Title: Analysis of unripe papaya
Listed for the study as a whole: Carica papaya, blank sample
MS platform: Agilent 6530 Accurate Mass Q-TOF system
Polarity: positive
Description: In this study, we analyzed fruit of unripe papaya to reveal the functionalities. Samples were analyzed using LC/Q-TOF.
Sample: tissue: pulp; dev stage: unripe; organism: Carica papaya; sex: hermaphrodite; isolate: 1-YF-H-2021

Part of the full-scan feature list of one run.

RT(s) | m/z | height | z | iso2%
110 | 544.811 | 1.8e4 | 1 | 42
111 | 292.931 | 3.8e4 | 1 | 24
111 | 376.893 | 2.3e4 | 1 | 30
111 | 460.853 | 1.9e4 | 1 | 37
111 | 538.945 | 4.9e3 | - | -
111 | 212.844 | 7.9e3 | - | -
111 | 454.984 | 7.6e3 | 1 | 23
111 | 208.971 | 1.5e5 | 1 | 14
111 | 462.940 | 1.2e4 | 1 | 27
111 | 546.898 | 9.9e3 | 1 | 40
111 | 378.979 | 8.3e4 | 1 | 23
111 | 222.987 | 1.2e4 | - | -
111 | 336.947 | 8.2e3 | 1 | 21
111 | 380.091 | 5.1e3 | - | -
112 | 371.023 | 3.4e4 | 1 | 17
112 | 262.067 | 2.6e4 | 1 | -
112 | 541.031 | 2.1e4 | 1 | 24
112 | 548.987 | 1.3e4 | 1 | 34
112 | 392.995 | 9.4e3 | - | -
112 | 711.039 | 5.1e3 | - | -
112 | 506.953 | 5.9e3 | 1 | -
112 | 171.015 | 7.5e4 | 1 | 7
112 | 222.028 | 1.7e4 | - | -
112 | 298.990 | 1.1e4 | 1 | -
112 | 333.068 | 2.3e5 | 1 | 9
112 | 185.031 | 2.7e4 | - | -
112 | 276.046 | 1.9e4 | - | -
112 | 468.994 | 5.5e3 | 1 | 23
112 | 306.059 | 5.2e3 | - | -
113 | 347.083 | 2.4e4 | 1 | 10
113 | 337.169 | 1.8e4 | 1 | -
113 | 326.124 | 1.4e4 | 1 | 8
113 | 304.077 | 1.1e4 | 1 | -
113 | 317.090 | 4.7e3 | - | -
113 | 287.082 | 4.4e3 | - | -
113 | 224.111 | 3.3e4 | 1 | -
113 | 304.146 | 6.8e3 | 1 | -
113 | 318.125 | 4.4e3 | - | -
113 | 393.088 | 1.4e4 | 1 | -
113 | 206.101 | 9.6e3 | - | -
113 | 74.024 | 1.3e4 | 1 | -
114 | 133.060 | 9.1e5 | - | -
114 | 87.055 | 6.1e4 | - | -
114 | 134.058 | 5.3e4 | 1 | -
114 | 116.034 | 4.7e4 | 1 | 2
114 | 220.080 | 6.8e4 | 1 | -
114 | 238.090 | 3.3e4 | - | -
114 | 184.072 | 6.3e4 | - | -
114 | 250.094 | 1.4e4 | - | -
114 | 88.042 | 1.0e4 | - | -
114 | 611.185 | 5.4e3 | 1 | -
115 | 211.070 | 2.3e4 | - | -
115 | 84.044 | 1.7e4 | - | -
115 | 295.112 | 1.2e6 | 1 | -
115 | 147.075 | 4.9e5 | - | -
115 | 277.102 | 2.4e5 | 1 | -
115 | 259.091 | 1.4e5 | 1 | -
115 | 202.070 | 5.6e3 | - | -
115 | 130.049 | 3.0e5 | - | -
115 | 149.078 | 5.6e3 | - | -
115 | 258.108 | 8.0e3 | - | -
116 | 297.116 | 2.8e4 | - | -
116 | 120.065 | 1.6e4 | - | -
116 | 725.238 | 4.6e3 | 1 | 14
116 | 131.052 | 1.6e4 | - | -
116 | 284.079 | 6.2e3 | 1 | -
116 | 309.127 | 7.0e5 | - | -
117 | 291.117 | 5.4e4 | - | -
117 | 265.102 | 3.6e4 | - | -
117 | 234.095 | 3.0e4 | - | -
117 | 284.084 | 6.0e3 | - | -
117 | 269.121 | 4.4e3 | - | -
117 | 252.106 | 3.6e4 | - | -
117 | 290.077 | 7.8e3 | - | -
117 | 228.085 | 4.7e3 | - | -
117 | 418.152 | 6.1e3 | - | -
117 | 561.039 | 4.7e3 | 1 | 24
117 | 102.055 | 4.6e3 | - | -
118 | 230.100 | 1.2e4 | - | -
118 | 200.049 | 5.0e3 | - | -
118 | 266.122 | 2.0e6 | 1 | 2
118 | 310.126 | 1.2e5 | 1 | -
118 | 475.174 | 1.1e5 | - | -
118 | 148.062 | 7.8e4 | 1 | 2
118 | 282.114 | 5.1e4 | - | -
118 | 273.104 | 3.0e4 | - | -
118 | 247.089 | 1.1e4 | - | -
118 | 283.113 | 7.3e3 | - | -
118 | 284.079 | 6.1e3 | - | -
118 | 253.109 | 4.9e3 | - | -
118 | 248.111 | 2.5e5 | 1 | -
118 | 246.095 | 5.7e3 | - | -
118 | 225.086 | 4.7e3 | - | -
118 | 476.166 | 5.1e4 | 1 | -
118 | 264.106 | 1.7e4 | - | -
118 | 432.168 | 6.8e3 | - | -
118 | 448.165 | 4.8e3 | - | -
118 | 462.177 | 4.4e3 | - | -
119 | 279.120 | 2.7e4 | - | -
119 | 490.173 | 1.8e4 | 1 | 7
119 | 637.225 | 8.7e3 | - | -
119 | 104.070 | 5.0e3 | - | -
119 | 241.079 | 4.4e3 | - | -
119 | 292.108 | 1.6e4 | 1 | -
119 | 382.080 | 1.4e4 | - | -
119 | 446.183 | 1.3e4 | 1 | -
119 | 638.216 | 6.5e3 | 1 | 10
119 | 261.037 | 1.3e4 | - | -
119 | 261.096 | 5.6e3 | - | -
120 | 704.207 | 5.2e3 | - | -
120 | 381.077 | 9.2e4 | - | -
120 | 219.025 | 3.5e4 | 1 | -
120 | 543.129 | 1.6e4 | - | -
120 | 383.079 | 9.8e3 | - | -
120 | 533.152 | 7.4e3 | 1 | -
120 | 128.067 | 5.9e3 | - | -
120 | 342.137 | 2.1e4 | - | -
120 | 696.219 | 9.6e3 | 2 | -
120 | 229.079 | 7.1e3 | - | -
120 | 129.065 | 6.7e3 | - | -
120 | 280.111 | 5.6e3 | - | -
120 | 712.193 | 4.2e3 | - | -
120 | 236.111 | 7.4e4 | 1 | -
120 | 525.162 | 1.5e4 | 1 | 13
120 | 253.069 | 6.7e3 | - | -
120 | 362.148 | 6.4e3 | - | -
120 | 109.028 | 5.9e3 | - | -
120 | 606.189 | 5.1e3 | 2 | -
120 | 400.142 | 4.7e3 | - | -
121 | 218.100 | 1.1e4 | - | -
121 | 504.189 | 7.8e3 | - | -
121 | 128.041 | 6.9e3 | - | -
121 | 241.071 | 5.3e3 | 1 | -
121 | 705.189 | 4.5e3 | 1 | -
121 | 325.111 | 8.2e4 | 1 | -
121 | 163.059 | 3.4e4 | - | -
121 | 522.199 | 2.7e4 | 1 | 7
121 | 204.085 | 2.4e4 | - | -
121 | 69.034 | 1.9e4 | - | -
121 | 271.079 | 1.7e4 | 1 | -
121 | 168.064 | 6.3e3 | - | -
121 | 181.086 | 5.5e3 | - | -
121 | 360.148 | 1.5e5 | 1 | -
121 | 127.039 | 1.0e5 | 1 | -
121 | 198.096 | 3.8e4 | - | -
121 | 289.089 | 3.4e4 | - | -
121 | 177.061 | 2.9e4 | 1 | 5
121 | 343.124 | 1.6e4 | - | -
121 | 290.089 | 8.8e3 | - | -
121 | 61.040 | 6.8e3 | - | -
121 | 205.112 | 5.8e3 | - | -
121 | 684.252 | 4.8e3 | 1 | -
121 | 145.049 | 5.8e4 | 1 | -
121 | 307.101 | 9.0e3 | - | -
121 | 525.665 | 7.6e3 | 1 | -
121 | 519.175 | 4.8e3 | 1 | -
122 | 186.075 | 7.0e3 | - | -
122 | 138.054 | 5.2e5 | 1 | 1
122 | 85.029 | 4.1e4 | - | -
122 | 97.028 | 1.4e4 | 1 | -
122 | 99.044 | 1.2e4 | - | -
122 | 541.140 | 6.7e3 | - | -
122 | 365.103 | 6.4e3 | - | -
122 | 160.096 | 1.1e4 | - | -
122 | 362.095 | 7.0e3 | 2 | -
122 | 144.065 | 5.1e3 | - | -
122 | 115.039 | 7.0e3 | - | -
123 | 116.070 | 1.7e5 | 1 | -
123 | 180.085 | 6.4e4 | - | -
123 | 805.176 | 7.0e3 | 1 | 32
123 | 203.052 | 6.7e3 | - | -
123 | 354.106 | 1.4e4 | 2 | -
123 | 348.069 | 1.1e4 | 1 | -
123 | 274.086 | 5.8e3 | - | -
124 | 70.066 | 3.1e4 | - | -
124 | 129.101 | 9.2e3 | - | -
124 | 273.081 | 2.3e4 | 2 | -
124 | 162.078 | 5.8e3 | - | -
124 | 363.111 | 4.6e3 | 2 | -
125 | 175.107 | 8.5e5 | 1 | 1
125 | 260.109 | 8.9e3 | - | -
125 | 301.137 | 6.0e3 | 1 | -
125 | 349.205 | 5.4e3 | 1 | -
125 | 337.159 | 3.6e5 | 1 | 3
125 | 278.121 | 4.3e4 | - | -
125 | 319.148 | 3.6e4 | - | -
125 | 112.076 | 2.6e4 | - | -
125 | 282.089 | 2.5e4 | 2 | -
125 | 283.095 | 6.4e3 | - | -
125 | 385.091 | 4.5e3 | - | -
125 | 134.078 | 1.4e4 | - | -
125 | 131.118 | 5.4e4 | 1 | -
125 | 294.172 | 9.9e3 | - | -
125 | 463.064 | 6.0e3 | - | -
125 | 425.172 | 4.3e3 | - | -
126 | 192.055 | 2.2e4 | 2 | -
126 | 290.079 | 1.3e4 | 2 | -
126 | 114.091 | 1.0e4 | - | -
126 | 281.070 | 8.8e3 | - | -
126 | 320.151 | 5.8e3 | - | -
126 | 293.169 | 6.9e4 | - | -
126 | 200.044 | 1.2e4 | 2 | -
126 | 162.109 | 4.8e3 | - | -
127 | 183.050 | 1.1e4 | - | -
127 | 481.074 | 8.6e3 | - | -
127 | 253.117 | 8.2e3 | - | -
127 | 283.085 | 5.0e3 | 2 | -
128 | 296.135 | 7.0e4 | - | -
128 | 249.049 | 4.9e3 | - | -
128 | 481.070 | 8.1e3 | - | -
128 | 296.131 | 7.1e4 | 1 | -
129 | 150.077 | 1.4e4 | 1 | -
129 | 193.066 | 6.4e3 | - | -
129 | 263.015 | 5.2e3 | - | -
130 | 307.147 | 2.0e4 | - | -
130 | 306.076 | 4.7e3 | - | -
130 | 174.075 | 2.7e4 | - | -
130 | 189.039 | 5.2e3 | - | -
130 | 224.076 | 4.6e3 | - | -
131 | 310.126 | 6.5e3 | - | -
131 | 259.091 | 4.9e3 | - | -
131 | 259.094 | 4.9e3 | - | -
132 | 309.130 | 2.5e4 | - | -
132 | 277.104 | 7.5e3 | - | -
132 | 301.016 | 4.2e3 | - | -
132 | 282.093 | 1.0e4 | - | -
132 | 263.019 | 5.9e3 | - | -
132 | 224.081 | 4.3e3 | - | -
133 | 301.012 | 4.6e3 | 1 | -
133 | 200.045 | 7.3e3 | - | -
134 | 368.157 | 5.2e3 | - | -
134 | 141.959 | 4.8e3 | - | -
135 | 282.141 | 1.2e4 | - | -
135 | 189.123 | 6.5e3 | - | -
135 | 337.063 | 1.0e4 | - | -
135 | 152.056 | 4.6e3 | - | -
135 | 262.129 | 1.5e5 | 1 | -
136 | 280.139 | 5.4e5 | 1 | -
136 | 176.095 | 6.6e3 | - | -
136 | 240.074 | 6.2e3 | - | -
136 | 294.122 | 4.4e3 | - | -
136 | 307.083 | 2.6e4 | 2 | -
136 | 216.123 | 2.6e4 | 1 | -
136 | 244.119 | 7.1e3 | - | -
136 | 146.092 | 6.3e3 | - | -
136 | 141.018 | 5.9e3 | - | -
136 | 72.082 | 7.6e4 | 1 | -
136 | 263.128 | 2.0e4 | - | -
136 | 250.127 | 1.6e4 | 1 | -
136 | 177.038 | 1.6e4 | 1 | -
136 | 242.136 | 1.4e4 | 1 | -
136 | 388.110 | 1.3e4 | 2 | -
136 | 240.071 | 8.2e3 | 1 | -
136 | 307.582 | 8.0e3 | - | -
136 | 613.159 | 5.6e3 | 1 | 22
136 | 356.153 | 5.4e3 | - | -
136 | 144.101 | 4.7e3 | - | -
136 | 232.118 | 4.4e3 | - | -
136 | 179.048 | 4.3e3 | - | -
136 | 118.086 | 2.0e5 | 1 | 1
136 | 256.128 | 3.6e4 | 1 | -
136 | 309.106 | 1.6e4 | - | -
136 | 200.127 | 1.5e4 | 1 | -
136 | 314.091 | 1.1e4 | 1 | -
136 | 218.137 | 1.1e4 | - | -
136 | 130.087 | 1.1e4 | - | -
136 | 410.166 | 8.0e3 | 1 | -
136 | 202.179 | 4.9e3 | - | -
136 | 277.099 | 4.6e3 | - | -
137 | 308.091 | 1.3e5 | - | -
137 | 264.119 | 4.8e3 | - | -
137 | 471.133 | 6.8e3 | 1 | -
137 | 275.094 | 5.7e3 | - | -
137 | 294.117 | 5.1e3 | - | -
137 | 409.180 | 4.3e3 | - | -
137 | 470.144 | 2.9e4 | - | -
138 | 250.129 | 1.2e4 | - | -
138 | 206.066 | 1.1e4 | - | -
138 | 369.011 | 7.2e3 | - | -
138 | 356.157 | 4.5e3 | 1 | -
138 | 277.972 | 4.2e3 | - | -
138 | 226.145 | 1.4e5 | 1 | 2
138 | 291.020 | 1.8e4 | 1 | 36
138 | 337.160 | 1.1e4 | 1 | -
138 | 321.962 | 8.5e3 | - | -
138 | 471.142 | 5.5e3 | - | -
138 | 309.123 | 1.7e4 | - | -
139 | 277.101 | 5.1e3 | - | -
139 | 337.061 | 1.1e4 | - | -
141 | 312.110 | 5.0e3 | - | -
144 | 123.011 | 4.5e3 | - | -
144 | 322.968 | 5.2e3 | - | -
146 | 306.998 | 4.3e3 | - | -
146 | 251.069 | 5.2e3 | - | -
148 | 262.131 | 1.2e4 | - | -
148 | 321.966 | 5.2e3 | - | -
148 | 229.974 | 8.7e3 | - | -
148 | 322.972 | 4.8e3 | - | -
148 | 337.160 | 4.4e3 | - | -
149 | 293.015 | 5.5e3 | - | -
149 | 321.962 | 4.4e3 | - | -
149 | 266.126 | 2.1e4 | - | -
149 | 307.002 | 4.5e3 | - | -
149 | 141.958 | 4.9e3 | - | -
150 | 198.025 | 4.5e3 | - | -
151 | 127.072 | 8.3e3 | - | -
152 | 203.050 | 4.5e3 | - | -
152 | 150.058 | 4.2e3 | - | -
152 | 266.126 | 1.8e4 | - | -
152 | 127.070 | 8.4e3 | - | -
153 | 256.110 | 6.0e3 | - | -
154 | 266.123 | 1.9e4 | - | -
154 | 308.093 | 1.4e4 | - | -
161 | 344.133 | 4.3e3 | - | -
162 | 158.966 | 5.0e3 | - | -
162 | 256.117 | 7.4e3 | - | -
162 | 206.066 | 6.0e3 | - | -
164 | 308.091 | 4.8e4 | - | -
164 | 309.113 | 7.1e3 | - | -
165 | 256.123 | 9.8e3 | 1 | -
166 | 307.083 | 7.8e3 | - | -
166 | 226.144 | 1.9e4 | 1 | -
166 | 274.092 | 1.8e4 | - | -
166 | 180.088 | 7.3e3 | - | -
166 | 123.055 | 6.2e3 | - | -
169 | 307.085 | 8.7e3 | 2 | -
173 | 266.121 | 7.1e3 | - | -
173 | 922.010 | 1.7e5 | 1 | 3
173 | 121.051 | 1.6e4 | - | -
173 | 470.142 | 8.8e3 | - | -
174 | 388.109 | 6.2e3 | - | -
177 | 226.144 | 1.7e5 | 1 | 2
177 | 210.061 | 8.2e3 | - | -
177 | 229.155 | 6.2e3 | - | -
177 | 344.134 | 2.5e4 | 1 | -
177 | 129.019 | 5.8e3 | - | -
178 | 130.050 | 5.3e4 | 1 | 1
178 | 446.150 | 8.0e3 | 1 | 11
178 | 288.065 | 5.4e3 | - | -
178 | 326.123 | 4.3e3 | 1 | -
178 | 202.144 | 1.6e5 | 1 | 1
178 | 182.081 | 9.0e4 | 1 | -
178 | 165.055 | 1.6e4 | - | -
178 | 136.076 | 1.4e4 | 1 | -
178 | 176.092 | 1.0e4 | - | -
178 | 241.155 | 8.2e3 | - | -
178 | 230.140 | 5.8e3 | - | -
178 | 322.107 | 5.6e3 | - | -
178 | 184.132 | 4.8e3 | - | -
178 | 123.044 | 4.3e3 | - | -
178 | 294.155 | 3.8e5 | 1 | 2
178 | 276.145 | 9.8e4 | 1 | -
179 | 258.135 | 4.5e3 | - | -
180 | 132.102 | 3.0e5 | 1 | 1
180 | 86.097 | 6.6e4 | 1 | -
186 | 228.160 | 9.0e4 | 1 | 2
194 | 133.104 | 1.5e4 | - | -
194 | 86.097 | 4.6e4 | - | -
195 | 132.101 | 2.2e5 | - | -
198 | 127.029 | 5.2e3 | - | -
200 | 228.158 | 3.6e4 | 1 | -
201 | 184.059 | 6.0e3 | - | -
202 | 158.966 | 4.6e3 | - | -
218 | 158.964 | 5.9e3 | - | -
229 | 272.183 | 9.6e3 | 1 | -
231 | 270.131 | 1.7e4 | 1 | -
232 | 127.027 | 5.7e3 | - | -
242 | 141.958 | 1.0e4 | 1 | -
253 | 158.964 | 6.2e3 | - | -
257 | 141.958 | 1.0e4 | - | -
258 | 110.009 | 9.3e3 | - | -
260 | 158.963 | 6.0e3 | - | -
260 | 121.051 | 5.6e3 | - | -
261 | 922.010 | 4.8e4 | - | -
267 | 127.029 | 5.2e3 | - | -
270 | 228.159 | 4.8e3 | - | -
271 | 127.026 | 5.9e3 | - | -
273 | 922.010 | 6.8e3 | 1 | -
274 | 127.026 | 5.6e3 | - | -
276 | 270.133 | 4.9e3 | - | -
285 | 328.138 | 1.3e4 | - | -
290 | 158.965 | 6.3e3 | - | -
291 | 922.010 | 1.9e4 | 1 | -
291 | 121.051 | 9.1e3 | - | -
293 | 158.965 | 6.7e3 | 1 | -
297 | 141.959 | 1.0e4 | - | -
298 | 272.186 | 1.2e4 | 1 | -
303 | 272.184 | 1.6e4 | - | -
327 | 166.085 | 8.7e4 | 1 | 2
327 | 120.080 | 2.8e4 | - | -
388 | 220.116 | 4.9e3 | 1 | -
478 | 151.034 | 6.0e3 | - | -
485 | 127.071 | 8.5e3 | - | -
511 | 151.037 | 5.1e3 | - | -
513 | 141.955 | 1.0e4 | - | -
531 | 158.964 | 7.0e3 | - | -
549 | 168.048 | 4.1e4 | - | -
552 | 169.051 | 5.1e3 | - | -
552 | 330.100 | 1.1e4 | - | -
554 | 432.026 | 8.3e3 | - | -
